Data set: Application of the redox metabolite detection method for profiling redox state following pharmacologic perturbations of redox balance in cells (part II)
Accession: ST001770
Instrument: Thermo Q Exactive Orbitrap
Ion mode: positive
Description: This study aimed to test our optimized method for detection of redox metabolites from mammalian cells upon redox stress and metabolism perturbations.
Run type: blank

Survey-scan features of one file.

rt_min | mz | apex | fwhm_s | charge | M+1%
16.75 | 211.097 | 3.5e4 | 22 | - | -
16.75 | 100.979 | 3.4e4 | 44 | - | -
16.75 | 278.921 | 3.2e4 | 22 | - | -
16.75 | 200.938 | 2.8e4 | 11 | - | -
16.75 | 238.165 | 2.5e4 | 9 | - | -
16.78 | 139.017 | 4.8e4 | 26 | - | -
16.78 | 159.065 | 4.7e4 | 136 | - | -
16.78 | 234.134 | 2.8e4 | 18 | - | -
16.78 | 227.175 | 2.4e4 | 9 | - | -
16.82 | 278.202 | 5.1e4 | 99 | - | -
16.82 | 308.891 | 4.5e4 | 66 | - | -
16.82 | 74.060 | 3.9e4 | 39 | - | -
16.82 | 178.123 | 3.5e4 | 61 | - | -
16.82 | 308.279 | 1.8e4 | 9 | - | -
16.86 | 107.070 | 3.9e4 | 31 | - | -
16.86 | 198.956 | 3.3e4 | 18 | - | -
16.86 | 180.159 | 3.0e4 | 15 | - | -
16.86 | 476.198 | 2.7e4 | 11 | - | -
16.89 | 230.175 | 4.5e4 | 26 | - | -
16.89 | 226.159 | 4.0e4 | 33 | - | -
16.89 | 86.060 | 3.4e4 | 13 | - | -
16.93 | 139.018 | 5.0e4 | 18 | - | -
16.93 | 171.101 | 4.3e4 | 11 | - | -
16.93 | 183.138 | 4.2e4 | 28 | - | -
16.93 | 155.118 | 4.2e4 | 37 | - | -
16.93 | 200.201 | 4.1e4 | 50 | - | -
16.93 | 438.858 | 3.9e4 | 9 | - | -
16.93 | 199.133 | 3.8e4 | 15 | - | -
16.93 | 304.175 | 3.5e4 | 42 | - | -
16.93 | 176.989 | 3.1e4 | 24 | - | -
16.93 | 223.980 | 2.9e4 | 11 | - | -
16.93 | 175.112 | 2.6e4 | 13 | - | -
16.97 | 115.075 | 4.4e4 | 171 | - | -
16.97 | 418.860 | 4.2e4 | 18 | - | -
16.97 | 240.931 | 4.0e4 | 33 | - | -
16.97 | 136.112 | 3.3e4 | 22 | - | -
16.97 | 624.234 | 3.2e4 | 11 | - | -
16.97 | 378.905 | 3.0e4 | 15 | - | -
16.97 | 155.070 | 2.9e4 | 9 | - | -
16.97 | 202.144 | 2.8e4 | 11 | - | -
